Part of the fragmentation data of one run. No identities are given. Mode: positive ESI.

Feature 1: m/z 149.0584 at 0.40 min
|Ion m/z|Relative|
|-----|-----|
|73.0501|6|
|75.0267|11|
|91.0563|7|
|105.0377|6|
|115.0047|29|
|132.9628|8|
|133.0136|100|
|134.0142|11|

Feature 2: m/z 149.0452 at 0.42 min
|Ion m/z|Relative|
|-----|-----|
|73.0452|10|
|75.0264|33|
|80.9961|9|
|91.0589|10|
|115.0045|47|
|116.0041|12|
|120.9789|10|
|133.0128|100|
|134.0157|26|
|135.0115|10|

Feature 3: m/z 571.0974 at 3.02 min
|Ion m/z|Relative|
|-----|-----|
|293.0122|17|
|301.0727|100|
|302.0730|13|
|303.0710|4|

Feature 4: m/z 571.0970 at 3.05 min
|Ion m/z|Relative|
|-----|-----|
|156.0095|6|
|226.0242|5|
|293.0144|25|
|297.2416|7|
|301.0732|100|
|302.0739|23|
|303.0710|7|

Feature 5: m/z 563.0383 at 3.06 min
|Ion m/z|Relative|
|-----|-----|
|156.0105|6|
|271.0337|7|
|293.0133|100|
|294.0157|11|
|295.0084|10|
|311.0226|4|
|344.9989|7|

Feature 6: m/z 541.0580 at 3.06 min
|Ion m/z|Relative|
|-----|-----|
|108.0451|9|
|156.0120|100|
|157.0166|5|
|271.0324|83|
|272.0334|12|
|273.0278|11|
|344.9975|4|

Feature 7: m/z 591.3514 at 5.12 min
|Ion m/z|Relative|
|-----|-----|
|233.1329|13|
|278.1905|100|
|279.1935|25|

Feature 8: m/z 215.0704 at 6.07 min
|Ion m/z|Relative|
|-----|-----|
|56.9672|5|
|84.9597|4|
|103.0082|12|
|121.0166|6|
|184.1123|97|
|185.1153|9|
|196.1107|6|
|204.0589|5|
|212.1073|100|
|213.1083|9|

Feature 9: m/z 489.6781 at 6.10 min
|Ion m/z|Relative|
|-----|-----|
|268.0966|33|
|269.0988|5|
|305.0809|8|
|314.0856|24|
|316.0855|6|
|319.0969|24|
|328.1014|55|
|329.1040|5|
|333.1126|59|
|334.1076|8|
|342.1170|100|
|343.1195|11|
|388.1064|7|
|489.6776|8|

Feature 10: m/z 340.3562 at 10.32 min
|Ion m/z|Relative|
|-----|-----|
|340.3584|100|

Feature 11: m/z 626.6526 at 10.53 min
|Ion m/z|Relative|
|-----|-----|
|190.9039|8|
|477.9872|4|
|478.9944|6|
|541.0123|13|
|542.0093|6|
|622.0226|4|
|623.0323|100|
|624.0330|65|
|625.0366|9|

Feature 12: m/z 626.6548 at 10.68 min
|Ion m/z|Relative|
|-----|-----|
|190.9036|9|
|477.9890|6|
|541.0063|16|
|542.0117|5|
|622.0230|5|
|623.0308|100|
|624.0313|72|
|625.0374|12|

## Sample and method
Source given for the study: food fermentation metagenome
Instrument: maXis
Preparation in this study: Standard ethanol extraction of foods; C18 reversed-phase UHPLC on Bruker maXis Impact QTOF, positive polarity data-dependent MS/MS.
Method: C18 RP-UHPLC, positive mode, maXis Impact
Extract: ethanol
Title: GFOP - Food - Plate6 chocolate tea egg
